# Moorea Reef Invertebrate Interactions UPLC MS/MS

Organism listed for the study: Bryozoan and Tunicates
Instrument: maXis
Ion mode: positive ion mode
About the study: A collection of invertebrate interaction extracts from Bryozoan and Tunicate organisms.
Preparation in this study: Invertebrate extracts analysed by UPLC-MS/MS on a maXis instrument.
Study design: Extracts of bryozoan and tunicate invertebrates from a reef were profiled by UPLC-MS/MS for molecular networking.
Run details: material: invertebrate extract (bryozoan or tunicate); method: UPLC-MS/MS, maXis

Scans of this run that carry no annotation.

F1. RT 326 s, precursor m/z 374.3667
#Product m/z | Rel. Int.
372.2758 | 166
372.2456 | 211
362.8232 | 255
362.2401 | 255
358.9541 | 272
357.3533 | 466
356.8846 | 266
356.3512 | 294
355.8798 | 289
354.8883 | 183
354.3304 | 183
353.9074 | 272
340.3195 | 216
338.8717 | 166
313.3307 | 372
313.2091 | 244
312.3278 | 999
310.3048 | 216
300.2963 | 283
295.0563 | 205
294.2165 | 189
285.1007 | 266
284.8589 | 278
284.3221 | 250
280.2552 | 178
275.2566 | 216
268.2985 | 194
264.8825 | 228
228.0681 | 261
215.1774 | 239
187.0151 | 222
184.2132 | 239
180.9452 | 250
129.0927 | 205
124.0516 | 172
102.0934 | 311

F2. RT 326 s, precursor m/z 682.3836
#Product m/z | Rel. Int.
682.3742 | 253
680.5552 | 152
680.4747 | 233
680.4604 | 321
679.4562 | 999
666.6537 | 201
628.7093 | 144
605.2778 | 180
573.0126 | 169
567.3088 | 152
565.3222 | 180
548.3173 | 152
499.1533 | 209
497.2089 | 173
492.8633 | 229
489.0116 | 152
488.8752 | 273
486.8939 | 173
462.2633 | 160
437.1922 | 842
437.1194 | 229
434.4662 | 148
420.1342 | 165
411.2852 | 156
402.0407 | 237
332.1030 | 233
327.1055 | 169
298.0979 | 156
287.1193 | 156
267.1078 | 229
241.1916 | 205
221.0601 | 245
201.0821 | 148
178.1151 | 209
104.1061 | 165
100.0531 | 189

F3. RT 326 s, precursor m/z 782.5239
#Product m/z | Rel. Int.
768.2270 | 192
747.0842 | 111
699.7045 | 111
690.7003 | 124
688.9868 | 87
672.1187 | 84
670.0371 | 90
667.3061 | 182
636.7491 | 114
631.8551 | 87
618.6805 | 114
611.7296 | 124
591.9421 | 90
508.2820 | 87
508.1699 | 90
506.2617 | 102
452.2136 | 133
444.2717 | 108
438.1991 | 93
437.2691 | 105
437.1949 | 297
431.2715 | 118
407.8482 | 84
371.8654 | 80
369.3574 | 93
369.3185 | 285
368.3104 | 999
368.0207 | 111
367.2465 | 87
338.3044 | 87
300.7135 | 121
240.2751 | 93
197.1026 | 152
184.0810 | 127
136.0053 | 223
129.1040 | 114

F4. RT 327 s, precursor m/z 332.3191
#Product m/z | Rel. Int.
332.3145 | 223
330.3380 | 378
328.6650 | 145
323.3608 | 103
314.3118 | 155
313.3277 | 94
312.3213 | 275
308.9122 | 116
307.9130 | 136
304.8910 | 165
300.3023 | 171
286.3077 | 139
284.3121 | 126
276.8891 | 100
272.2915 | 110
271.2803 | 233
270.2770 | 999
266.1659 | 136
258.8958 | 123
239.9946 | 136
226.2515 | 139
222.9399 | 113
218.1931 | 145
201.2006 | 120
194.9529 | 152
189.1235 | 123
186.9281 | 139
184.9861 | 149
161.1628 | 110
147.1135 | 155
132.1021 | 129
125.9975 | 133
102.0907 | 162
102.0525 | 129
100.9884 | 139
88.0762 | 133

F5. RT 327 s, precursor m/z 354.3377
#Product m/z | Rel. Int.
354.3324 | 999
352.2630 | 195
341.0673 | 234
338.8974 | 298
336.3282 | 253
334.2960 | 253
333.1478 | 285
330.8755 | 370
320.2531 | 149
314.9186 | 130
310.3153 | 253
308.9189 | 298
304.9014 | 149
289.9268 | 285
288.9016 | 272
280.2919 | 162
274.2774 | 208
260.8998 | 266
255.7753 | 266
254.9109 | 188
252.2693 | 279
252.1145 | 279
244.1071 | 298
226.9521 | 272
213.2417 | 214
194.9167 | 357
192.0809 | 376
190.0437 | 260
171.1138 | 260
168.0884 | 162
160.9912 | 272
157.0111 | 221
147.0771 | 234
145.1085 | 305
142.0626 | 337
130.0436 | 227

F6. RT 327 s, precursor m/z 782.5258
#Product m/z | Rel. Int.
782.5215 | 66
779.2034 | 56
759.9747 | 68
717.3926 | 64
716.0562 | 97
680.7576 | 62
659.2487 | 119
647.7223 | 72
633.0006 | 72
613.1620 | 60
612.7534 | 62
602.7897 | 54
585.7617 | 87
530.2170 | 78
522.1598 | 76
513.2672 | 93
507.3901 | 64
438.1989 | 206
437.8183 | 54
437.1895 | 225
407.1577 | 101
384.2129 | 54
369.3144 | 297
369.2274 | 95
368.3833 | 107
368.3117 | 999
367.2008 | 72
358.9956 | 76
346.4081 | 68
286.9946 | 70
274.9333 | 91
274.1786 | 66
209.8253 | 84
184.0702 | 93
171.9395 | 91
156.9164 | 62

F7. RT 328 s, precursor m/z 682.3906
#Product m/z | Rel. Int.
680.4629 | 391
679.5361 | 108
679.4637 | 999
679.3432 | 126
616.7527 | 135
609.0958 | 120
591.0060 | 111
585.2371 | 102
583.7561 | 111
564.2338 | 93
545.3826 | 120
544.4818 | 90
543.6421 | 102
529.3472 | 96
529.1230 | 84
517.1949 | 102
515.1389 | 132
486.8062 | 117
479.3179 | 141
476.9650 | 108
471.2830 | 141
456.7931 | 138
450.9921 | 162
437.1974 | 220
428.2534 | 126
413.0746 | 126
391.4750 | 199
366.8960 | 120
344.9510 | 171
329.8055 | 160
272.2947 | 120
226.1139 | 84
219.1342 | 135
178.1682 | 99
168.1091 | 156
65.0594 | 150

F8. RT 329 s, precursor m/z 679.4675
#Product m/z | Rel. Int.
677.4661 | 462
676.4259 | 412
676.0070 | 425
632.2250 | 400
614.7684 | 612
607.2366 | 437
606.7220 | 487
586.7921 | 624
577.8027 | 599
572.7364 | 462
557.5588 | 624
554.8991 | 512
548.7318 | 462
543.4843 | 537
494.2329 | 412
486.8762 | 649
473.0937 | 387
472.8082 | 425
456.2065 | 425
438.2636 | 475
437.2648 | 524
437.1909 | 999
432.2096 | 475
411.2090 | 500
406.3071 | 450
380.8013 | 936
341.1051 | 387
337.1932 | 475
328.1495 | 487
310.1716 | 487
291.2184 | 500
264.1319 | 649
261.0572 | 562
244.2313 | 524
207.1315 | 437
173.9352 | 475

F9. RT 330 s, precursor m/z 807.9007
#Product m/z | Rel. Int.
667.2702 | 96
638.9745 | 155
637.9575 | 163
636.9807 | 259
635.9758 | 167
634.9611 | 235
633.9931 | 90
619.9504 | 171
618.9424 | 296
617.9466 | 318
616.9534 | 999
615.9557 | 135
615.0036 | 198
614.9608 | 353
562.2795 | 102
539.2870 | 94
490.0013 | 141
467.4608 | 104
462.0376 | 208
448.3645 | 90
446.0190 | 94
444.0287 | 259
442.7011 | 96
437.1897 | 96
411.1930 | 90
396.3345 | 106
384.9601 | 137
366.9570 | 90
317.0803 | 259
316.3533 | 98
306.0834 | 92
274.0759 | 116
216.9726 | 145
216.9521 | 116
207.1001 | 88
173.9352 | 96

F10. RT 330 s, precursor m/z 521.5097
#Product m/z | Rel. Int.
507.4843 | 449
505.3090 | 357
503.2901 | 387
498.4917 | 500
488.8357 | 418
485.8850 | 560
485.7842 | 510
480.4813 | 428
477.8168 | 387
467.3146 | 418
463.2817 | 520
462.9992 | 500
462.0880 | 377
460.7978 | 367
451.4970 | 398
450.6880 | 408
448.8068 | 387
446.8370 | 510
437.2003 | 449
436.3712 | 489
429.8401 | 387
427.7061 | 510
424.4709 | 510
412.8726 | 377
404.4772 | 398
383.9439 | 428
381.3178 | 377
371.6775 | 347
370.8688 | 418
368.4024 | 347
324.2906 | 999
296.9967 | 479
284.1411 | 591
236.1647 | 479
217.1015 | 479
91.1223 | 520

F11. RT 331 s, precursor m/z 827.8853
#Product m/z | Rel. Int.
827.8735 | 692
825.8746 | 465
785.3501 | 183
747.3774 | 193
730.5734 | 198
690.7470 | 193
684.9203 | 292
673.0417 | 247
666.6791 | 183
658.9521 | 232
655.0928 | 232
654.9642 | 203
648.9121 | 223
640.9290 | 351
639.9274 | 317
638.9325 | 999
636.9924 | 193
636.9324 | 386
617.9434 | 183
602.9066 | 198
574.9635 | 331
573.0315 | 198
514.3489 | 178
468.0026 | 460
466.0159 | 341
438.2052 | 237
437.1906 | 331
428.7719 | 247
402.0424 | 218
368.3029 | 188
360.9955 | 203
358.9615 | 262
257.1066 | 247
246.0437 | 198
229.0814 | 193
222.8893 | 208

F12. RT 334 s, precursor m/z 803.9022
#Product m/z | Rel. Int.
721.7565 | 70
637.9490 | 70
636.9512 | 113
635.9676 | 118
634.9650 | 367
632.9612 | 324
619.9712 | 120
619.0662 | 75
618.9556 | 191
617.9493 | 207
616.9505 | 999
615.9551 | 79
615.0270 | 114
614.9528 | 726
509.4798 | 70
500.6740 | 84
492.0597 | 93
490.0066 | 86
489.0265 | 77
488.0184 | 159
464.6909 | 70
464.0322 | 167
463.0389 | 155
462.0363 | 94
446.0229 | 263
445.0243 | 162
444.0242 | 165
428.9902 | 70
402.9703 | 72
382.9718 | 75
371.3322 | 70
318.0836 | 111
317.0800 | 100
256.0628 | 96
214.9819 | 172
124.8947 | 69

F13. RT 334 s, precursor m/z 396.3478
#Product m/z | Rel. Int.
396.3425 | 999
394.3172 | 370
393.2279 | 370
391.3016 | 370
371.1713 | 409
368.8795 | 260
368.3640 | 322
361.2601 | 362
348.2612 | 527
343.0879 | 385
342.0939 | 370
337.3136 | 330
337.1931 | 299
336.8754 | 268
336.3572 | 417
336.3221 | 598
320.8939 | 291
319.0936 | 330
310.3082 | 283
304.0024 | 354
289.1212 | 268
274.2838 | 448
272.9021 | 268
241.9489 | 417
233.8047 | 370
214.1458 | 330
212.9251 | 472
210.9879 | 464
188.1046 | 354
184.0809 | 448
147.0676 | 260
146.1188 | 291
141.0521 | 401
126.0286 | 291
118.0797 | 299
95.0889 | 480

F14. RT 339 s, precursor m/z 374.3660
#Product m/z | Rel. Int.
374.3610 | 590
372.2987 | 116
372.2330 | 55
357.3460 | 55
356.8769 | 77
356.3528 | 149
354.8878 | 69
349.4203 | 55
326.8177 | 61
317.2878 | 54
315.2786 | 55
314.3405 | 52
313.3283 | 200
312.3799 | 77
312.3253 | 999
305.1687 | 63
302.3124 | 56
290.8791 | 61
286.3075 | 56
279.8890 | 52
273.8690 | 62
272.1469 | 59
268.8691 | 56
268.2923 | 51
258.3231 | 54
220.9959 | 55
205.1155 | 72
198.8937 | 85
184.9454 | 52
146.1192 | 83
132.1043 | 135
128.0328 | 69
106.0859 | 62
102.0911 | 90
98.9876 | 69
83.9811 | 63

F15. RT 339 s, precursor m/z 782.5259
#Product m/z | Rel. Int.
712.6483 | 22
695.5226 | 22
666.1451 | 23
630.8254 | 20
597.5465 | 22
591.8909 | 23
550.1397 | 20
525.3550 | 24
482.3401 | 22
447.2447 | 28
440.2136 | 23
439.2013 | 47
438.1964 | 83
437.1920 | 267
432.4080 | 26
431.9036 | 21
389.3369 | 22
374.3586 | 20
373.3433 | 22
371.3125 | 22
370.3128 | 73
369.3145 | 307
369.1990 | 23
369.0256 | 21
368.3127 | 999
368.0473 | 21
365.2625 | 21
324.8717 | 23
294.8615 | 21
246.8242 | 24
184.0716 | 34
173.0680 | 31
134.1030 | 23
119.0977 | 24
99.1301 | 24

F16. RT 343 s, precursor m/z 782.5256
#Product m/z | Rel. Int.
726.7135 | 28
669.0953 | 27
666.6436 | 32
642.7963 | 24
622.9525 | 31
612.1183 | 24
564.2716 | 28
529.8323 | 33
520.3207 | 30
498.3627 | 27
455.3150 | 21
452.7340 | 24
450.1730 | 23
439.1844 | 22
438.1866 | 50
437.1954 | 224
388.8859 | 33
370.3147 | 22
369.3880 | 38
369.3150 | 294
368.3119 | 999
368.0131 | 32
367.2390 | 30
322.2566 | 34
307.3025 | 30
282.1865 | 21
269.9401 | 24
267.2086 | 20
250.1698 | 35
228.1072 | 21
226.0691 | 24
185.0754 | 42
184.0726 | 26
153.9088 | 34
143.1029 | 24
104.1041 | 37

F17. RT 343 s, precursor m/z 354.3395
#Product m/z | Rel. Int.
352.3115 | 361
351.9794 | 235
344.1720 | 244
338.8937 | 302
338.3744 | 378
338.3405 | 999
337.3297 | 328
336.3245 | 722
335.3077 | 328
312.3333 | 319
310.2733 | 403
306.9086 | 546
297.0001 | 235
293.2995 | 369
292.2961 | 252
288.9185 | 386
280.2619 | 294
275.8608 | 361
266.2438 | 260
249.1861 | 328
248.9444 | 328
240.2659 | 227
194.9112 | 344
194.0347 | 252
185.0483 | 311
184.0810 | 302
180.9586 | 369
173.1754 | 302
167.1717 | 369
167.0586 | 378
154.1581 | 319
149.0206 | 378
126.0913 | 386
124.1269 | 361
111.0427 | 462
106.0838 | 395

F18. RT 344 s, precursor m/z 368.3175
#Product m/z | Rel. Int.
366.4384 | 285
346.0338 | 342
333.9828 | 323
327.2310 | 419
315.8578 | 361
310.3149 | 495
307.0789 | 419
302.1635 | 437
290.9059 | 342
289.0600 | 342
288.8031 | 437
268.2822 | 399
268.2576 | 999
265.8638 | 419
258.8602 | 285
239.9327 | 381
232.8778 | 285
229.9580 | 342
217.0660 | 314
214.0175 | 485
212.1391 | 447
202.9929 | 476
183.1105 | 342
179.1569 | 390
176.1533 | 333
169.9655 | 361
169.1342 | 352
160.9884 | 437
158.0568 | 485
149.1346 | 428
149.0908 | 466
145.0172 | 437
140.9150 | 419
121.1029 | 285
120.0938 | 485
116.0552 | 352

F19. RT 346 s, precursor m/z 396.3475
#Product m/z | Rel. Int.
396.3445 | 999
393.3669 | 143
382.3669 | 114
380.3610 | 160
359.3572 | 192
358.9049 | 98
354.8743 | 273
351.8746 | 150
346.8046 | 107
338.3332 | 247
337.3293 | 195
336.3244 | 199
335.8503 | 137
331.7839 | 172
331.2226 | 176
329.8738 | 124
326.8823 | 146
324.3232 | 150
313.2054 | 107
311.1917 | 169
293.1017 | 117
245.0992 | 130
237.2355 | 114
215.0606 | 104
198.1790 | 156
188.0227 | 137
184.0727 | 156
162.9426 | 146
160.0737 | 150
152.8937 | 143
145.1035 | 107
143.9391 | 143
137.9115 | 117
126.0555 | 111
112.9919 | 124
78.0810 | 185

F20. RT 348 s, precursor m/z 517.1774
#Product m/z | Rel. Int.
517.1706 | 999
515.3340 | 80
513.2889 | 70
487.1741 | 70
478.3814 | 91
473.1970 | 66
461.2563 | 87
457.7366 | 70
457.2346 | 72
441.1283 | 95
438.8296 | 74
418.2482 | 64
417.2360 | 64
394.3208 | 83
391.1596 | 83
383.3629 | 99
383.0514 | 83
366.0959 | 80
343.1170 | 85
339.0434 | 76
337.1526 | 66
319.2390 | 76
290.0381 | 66
272.2188 | 74
249.2045 | 83
239.1292 | 74
225.1605 | 95
208.0253 | 74
184.9804 | 85
184.0724 | 271
171.9471 | 101
168.0804 | 78
165.0310 | 70
162.0754 | 81
155.9808 | 91
142.0624 | 91

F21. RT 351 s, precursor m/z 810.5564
#Product m/z | Rel. Int.
791.0609 | 72
765.0696 | 103
760.6638 | 74
667.7155 | 84
618.9413 | 70
617.9597 | 94
515.0789 | 88
490.0093 | 84
488.0344 | 100
486.7171 | 74
484.7621 | 84
461.8774 | 119
455.3181 | 70
439.1888 | 94
438.1961 | 121
437.2186 | 82
437.1887 | 199
428.9853 | 92
422.8528 | 74
398.3524 | 144
397.8553 | 82
397.3433 | 529
397.1811 | 84
396.7967 | 84
396.4125 | 127
396.3446 | 999
380.8470 | 72
355.2623 | 76
352.1874 | 78
321.0429 | 84
311.3350 | 82
281.1443 | 90
186.1724 | 74
184.0677 | 195
182.8655 | 76
125.0057 | 78

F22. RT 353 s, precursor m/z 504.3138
#Product m/z | Rel. Int.
504.3109 | 359
501.3027 | 245
446.2342 | 646
445.2335 | 778
445.1429 | 287
444.2484 | 485
437.2273 | 269
432.1050 | 251
416.3461 | 287
412.2451 | 329
400.3723 | 299
394.8299 | 251
359.2018 | 299
339.1857 | 269
331.3522 | 227
318.6844 | 335
307.1691 | 347
300.2679 | 293
299.2795 | 311
299.2532 | 377
259.0486 | 233
257.9453 | 251
256.2638 | 275
237.0236 | 233
228.2297 | 257
223.2066 | 227
221.0220 | 227
205.0807 | 263
164.9822 | 227
159.1136 | 299
158.9931 | 317
146.9799 | 999
136.0397 | 293
135.1156 | 275
133.1044 | 311
104.1057 | 407

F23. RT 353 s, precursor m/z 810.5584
#Product m/z | Rel. Int.
807.3552 | 196
771.2874 | 176
755.5977 | 157
726.6737 | 320
700.7393 | 235
682.1574 | 170
660.8818 | 294
637.7364 | 235
636.9466 | 157
621.7647 | 242
618.9564 | 242
616.9385 | 202
616.0003 | 163
583.1249 | 222
571.9545 | 176
558.3513 | 268
531.0080 | 294
490.0179 | 235
476.3121 | 242
446.0119 | 274
438.1958 | 202
437.3094 | 163
437.1924 | 222
400.9635 | 163
397.3575 | 287
396.3468 | 999
396.2420 | 307
394.3242 | 307
386.1987 | 215
370.8792 | 215
361.1912 | 287
297.8121 | 346
249.1696 | 242
214.9843 | 229
184.0742 | 281
170.9338 | 170

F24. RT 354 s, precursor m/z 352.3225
#Product m/z | Rel. Int.
338.3409 | 437
337.3277 | 406
336.3642 | 312
336.3253 | 999
333.1763 | 385
312.3222 | 343
293.8579 | 479
283.9629 | 479
274.9196 | 489
270.9143 | 323
266.2434 | 312
260.9218 | 323
256.2364 | 343
237.0791 | 323
232.9233 | 395
228.9126 | 385
228.0948 | 333
224.2035 | 448
221.9843 | 312
212.9161 | 395
211.0339 | 500
203.1232 | 458
186.0559 | 479
183.1105 | 343
181.9604 | 343
166.1905 | 427
142.0316 | 468
130.0616 | 427
123.0874 | 489
115.1543 | 385
112.0214 | 666
109.0313 | 333
106.0837 | 541
103.0574 | 500
102.0905 | 354
98.9875 | 468

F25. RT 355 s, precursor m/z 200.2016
#Product m/z | Rel. Int.
177.9794 | 252
177.0387 | 87
176.9774 | 991
175.9685 | 708
174.9697 | 692
168.9273 | 362
165.0796 | 409
161.0893 | 205
159.9780 | 330
159.0636 | 291
158.9726 | 299
157.9643 | 417
156.9608 | 999
152.9452 | 291
150.9544 | 252
138.9650 | 779
131.9739 | 244
122.9519 | 708
120.9526 | 724
114.0960 | 433
106.9850 | 275
104.9437 | 362
68.9896 | 354
50.9271 | 291

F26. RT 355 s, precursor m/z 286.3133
#Product m/z | Rel. Int.
284.7076 | 82
284.3251 | 203
284.2908 | 999
280.8746 | 165
268.2952 | 154
264.9469 | 132
260.9027 | 192
258.9626 | 170
254.1775 | 148
247.9784 | 49
234.9600 | 318
230.9273 | 181
227.9867 | 241
226.9219 | 209
226.0149 | 241
225.9462 | 258
211.1235 | 77
188.9483 | 280
184.0730 | 434
180.9599 | 258
171.9445 | 198
171.1136 | 220
169.8878 | 230
162.9476 | 274
154.9439 | 258
152.0169 | 241
137.9185 | 93
136.9295 | 714
135.0442 | 214
112.9876 | 170
104.1079 | 269
98.9757 | 247
95.0907 | 274

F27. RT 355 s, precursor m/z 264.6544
#Product m/z | Rel. Int.
263.0919 | 518
262.1539 | 481
248.8907 | 469
247.1460 | 777
242.0725 | 542
241.0014 | 715
240.1022 | 481
229.0029 | 555
228.9759 | 469
226.9608 | 493
226.9249 | 567
226.2572 | 592
219.0957 | 592
217.0983 | 481
214.9759 | 555
212.1478 | 579
210.9877 | 542
204.9644 | 542
192.9554 | 469
190.1888 | 679
184.0719 | 506
169.9785 | 493
169.0489 | 629
163.0136 | 481
162.9505 | 506
161.0263 | 456
156.0354 | 542
150.9692 | 493
140.9906 | 679
136.9438 | 666
121.0964 | 469
115.0733 | 617
112.9891 | 999
109.1040 | 629
105.0824 | 666
104.1101 | 604

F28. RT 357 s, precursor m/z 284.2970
#Product m/z | Rel. Int.
284.2932 | 999
282.7107 | 72
281.1744 | 182
275.1075 | 88
269.9219 | 292
269.3255 | 77
269.2961 | 221
268.3048 | 265
252.9073 | 215
239.9264 | 232
234.9536 | 149
229.0178 | 144
226.9576 | 287
215.8954 | 298
198.9271 | 469
190.9080 | 188
188.9208 | 132
184.0698 | 232
182.9893 | 248
179.0024 | 226
167.9953 | 226
162.9399 | 204
161.9639 | 171
158.1042 | 248
136.9297 | 331
122.1030 | 210
118.9196 | 204
105.0008 | 337
104.9865 | 50
102.0905 | 160

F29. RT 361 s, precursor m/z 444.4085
#Product m/z | Rel. Int.
444.4056 | 999
442.2281 | 116
441.3819 | 160
421.9625 | 128
405.2357 | 111
397.7966 | 109
392.2740 | 131
388.3681 | 138
384.3707 | 106
383.3748 | 160
382.4156 | 186
382.3657 | 634
380.3509 | 99
339.3380 | 133
338.3411 | 689
336.3390 | 114
333.9649 | 99
318.3444 | 116
295.0801 | 111
274.9562 | 104
264.9762 | 102
260.9382 | 111
258.1505 | 119
247.9097 | 126
247.0618 | 104
240.9074 | 106
223.9685 | 126
217.1278 | 99
209.0452 | 128
202.9846 | 123
184.0755 | 116
156.8017 | 97
146.1188 | 126
132.1018 | 133
113.0807 | 145
53.9148 | 104

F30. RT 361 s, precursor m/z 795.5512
#Product m/z | Rel. Int.
795.5407 | 999
755.3263 | 159
739.3354 | 186
733.4874 | 147
729.5737 | 103
693.0804 | 87
683.7549 | 139
680.7365 | 131
656.7126 | 91
630.2460 | 178
627.4230 | 99
617.7111 | 127
616.6882 | 166
564.1484 | 135
537.7681 | 99
505.1880 | 103
498.5001 | 166
468.3425 | 159
465.2502 | 234
437.1971 | 333
426.8138 | 103
396.3393 | 290
383.2192 | 103
380.3046 | 131
379.3306 | 166
378.3259 | 155
360.2477 | 115
351.3637 | 87
311.2093 | 111
301.1516 | 166
279.1807 | 159
254.1999 | 131
185.0834 | 190
184.0739 | 178
175.0781 | 91
126.9862 | 87

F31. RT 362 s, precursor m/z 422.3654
#Product m/z | Rel. Int.
422.3594 | 999
420.8113 | 107
420.3919 | 101
420.3359 | 131
401.3671 | 69
387.8002 | 90
380.7122 | 82
379.0530 | 88
377.1501 | 80
365.4079 | 95
358.3571 | 73
357.3563 | 144
347.1933 | 92
328.2793 | 66
324.8914 | 73
323.3680 | 68
259.1166 | 71
256.2623 | 93
242.9184 | 68
240.9186 | 80
238.1433 | 95
222.9102 | 73
214.0091 | 80
184.0704 | 82
183.0570 | 76
182.0653 | 82
165.1233 | 69
150.0787 | 90
146.1285 | 65
136.0610 | 71
135.0837 | 65
132.1021 | 69
126.0307 | 129
124.0051 | 74
104.1143 | 88
103.0959 | 87

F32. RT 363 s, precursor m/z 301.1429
#Product m/z | Rel. Int.
299.1600 | 421
296.0685 | 421
289.9132 | 614
288.0536 | 578
284.2953 | 734
282.2733 | 457
274.0107 | 470
273.9317 | 470
270.2735 | 470
266.9441 | 566
256.1540 | 505
255.1237 | 770
254.1493 | 541
246.9900 | 518
236.9784 | 421
234.0634 | 530
228.1342 | 650
209.1086 | 710
204.0885 | 614
203.0981 | 650
192.9529 | 590
191.9624 | 530
180.9800 | 493
180.9533 | 470
156.0928 | 409
155.0088 | 433
153.0003 | 541
143.0862 | 578
140.0030 | 614
137.0048 | 566
135.0768 | 578
135.0005 | 409
131.0845 | 999
125.0015 | 470
123.0788 | 578
104.1066 | 554

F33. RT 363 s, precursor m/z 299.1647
#Product m/z | Rel. Int.
286.1562 | 323
282.3134 | 354
282.2800 | 395
268.2728 | 333
260.9769 | 406
251.1113 | 323
241.2782 | 302
232.9419 | 354
230.9941 | 239
230.9336 | 510
229.1056 | 114
228.9792 | 416
222.9399 | 83
217.2686 | 52
212.9716 | 385
211.1036 | 406
210.9967 | 364
210.9678 | 291
207.0343 | 406
204.9532 | 291
197.0468 | 489
186.0779 | 302
184.9618 | 83
184.0729 | 385
179.9140 | 603
167.9956 | 603
167.9673 | 468
165.0032 | 416
162.9428 | 749
161.1073 | 489
158.9288 | 385
156.9438 | 531
135.0444 | 427
107.0860 | 416
104.1082 | 999

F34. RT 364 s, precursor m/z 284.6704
#Product m/z | Rel. Int.
268.2998 | 827
261.0668 | 586
260.9158 | 758
258.0387 | 775
252.9521 | 879
252.1240 | 982
243.1074 | 775
240.9291 | 930
237.9960 | 603
233.1210 | 982
232.1411 | 568
226.2545 | 792
223.1032 | 844
222.9993 | 637
221.0285 | 568
210.9619 | 740
202.1411 | 964
202.0054 | 723
199.9217 | 603
195.1333 | 706
194.9889 | 637
191.0513 | 758
190.9111 | 603
184.0728 | 706
181.0228 | 861
180.9613 | 551
165.0261 | 586
145.1420 | 723
136.9323 | 896
125.9863 | 861
123.1185 | 603
121.0155 | 551
105.0682 | 568
104.1053 | 913
98.9758 | 603
93.0710 | 999

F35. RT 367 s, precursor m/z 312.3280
#Product m/z | Rel. Int.
312.3246 | 999
296.2980 | 198
294.9221 | 282
294.3144 | 193
287.0483 | 102
279.2670 | 161
276.8989 | 98
261.9512 | 107
260.9542 | 128
258.2829 | 100
256.9535 | 107
255.9629 | 98
247.1055 | 158
233.9080 | 95
229.1927 | 121
228.9820 | 126
215.0694 | 112
206.9883 | 98
203.0667 | 126
196.9964 | 98
195.1027 | 102
184.0691 | 198
174.9070 | 107
167.0661 | 112
167.0404 | 93
159.0512 | 100
158.0369 | 130
149.0545 | 93
104.1020 | 137

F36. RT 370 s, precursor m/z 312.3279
#Product m/z | Rel. Int.
312.3262 | 413
295.1963 | 402
294.9127 | 652
290.8892 | 510
288.9420 | 434
286.9035 | 456
277.9192 | 478
276.9055 | 478
269.9072 | 543
265.9581 | 532
258.9033 | 456
257.9779 | 500
232.0198 | 413
231.2449 | 489
230.9862 | 434
227.1348 | 467
227.0594 | 532
219.9888 | 695
210.9677 | 391
209.9981 | 391
209.1343 | 423
209.0193 | 489
184.0712 | 489
182.0518 | 543
180.9596 | 500
177.0680 | 489
160.0511 | 630
158.9334 | 478
154.9369 | 402
147.0314 | 543
140.0311 | 532
135.0859 | 467
109.0647 | 640
104.1048 | 999
95.0831 | 413
56.0457 | 489

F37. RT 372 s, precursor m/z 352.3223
#Product m/z | Rel. Int.
343.2096 | 492
338.3409 | 999
336.3720 | 520
330.3872 | 647
323.2177 | 563
314.2871 | 661
313.1563 | 535
312.3262 | 619
308.9154 | 535
307.3129 | 605
305.8850 | 633
300.9171 | 535
290.2655 | 577
272.8825 | 492
256.0712 | 506
252.2345 | 619
237.9868 | 689
235.0564 | 591
230.8762 | 647
226.8742 | 605
225.0206 | 563
212.9194 | 619
211.8179 | 703
210.0184 | 591
207.1144 | 563
204.8820 | 619
191.1008 | 478
169.9268 | 859
162.9402 | 619
143.0814 | 689
136.9254 | 591
131.0594 | 647
118.0841 | 563
106.0850 | 605
105.0641 | 605
47.9764 | 661

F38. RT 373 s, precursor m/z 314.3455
#Product m/z | Rel. Int.
312.3262 | 316
296.3252 | 414
294.9470 | 283
258.9006 | 289
258.3104 | 276
258.2797 | 585
256.9026 | 316
242.9276 | 368
241.2812 | 552
232.9388 | 289
228.9778 | 309
203.1888 | 276
202.2143 | 999
200.9665 | 329
198.9683 | 283
185.0727 | 289
184.2047 | 486
184.0678 | 289
183.0596 | 276
175.1150 | 289
174.1833 | 921
170.0098 | 302
163.0167 | 316
157.1806 | 289
149.0473 | 276
146.0684 | 283
141.0474 | 276
136.9300 | 348
131.0002 | 552
130.0187 | 368
126.0198 | 342
123.1141 | 289
115.0734 | 474
112.9912 | 585
104.0554 | 342
97.0990 | 296

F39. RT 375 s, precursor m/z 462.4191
#Product m/z | Rel. Int.
462.4124 | 999
460.3191 | 99
437.1766 | 78
420.2514 | 130
419.2535 | 290
418.2402 | 155
417.2368 | 391
402.9887 | 92
401.3770 | 182
400.3781 | 990
396.8289 | 76
396.3457 | 82
387.2085 | 76
376.1846 | 78
374.3577 | 80
357.8918 | 83
357.3561 | 535
357.0908 | 76
356.3518 | 895
352.2476 | 73
339.3059 | 90
337.7738 | 78
312.3221 | 78
299.2285 | 87
293.2173 | 83
291.2792 | 97
281.2614 | 76
197.1275 | 89
182.0558 | 182
182.0168 | 78
176.9902 | 290
176.1401 | 80
155.8020 | 90
134.0936 | 80
120.9716 | 118
104.1040 | 76

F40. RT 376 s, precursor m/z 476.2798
#Product m/z | Rel. Int.
474.4026 | 163
474.3700 | 217
434.2253 | 426
433.2303 | 999
423.1928 | 136
419.2455 | 160
415.2243 | 151
407.1551 | 157
402.3833 | 148
387.1482 | 142
364.8601 | 136
358.3209 | 133
351.1302 | 157
322.7634 | 160
314.2800 | 136
313.2720 | 483
312.0060 | 148
310.1678 | 166
303.1289 | 133
300.0961 | 169
273.0793 | 151
261.1437 | 196
258.7674 | 151
241.1635 | 151
238.1246 | 145
209.2032 | 166
195.0081 | 145
184.0719 | 413
171.0771 | 169
144.0170 | 136
142.0601 | 130
135.1159 | 133
125.0004 | 151
112.0719 | 130
109.0978 | 172
104.1053 | 353
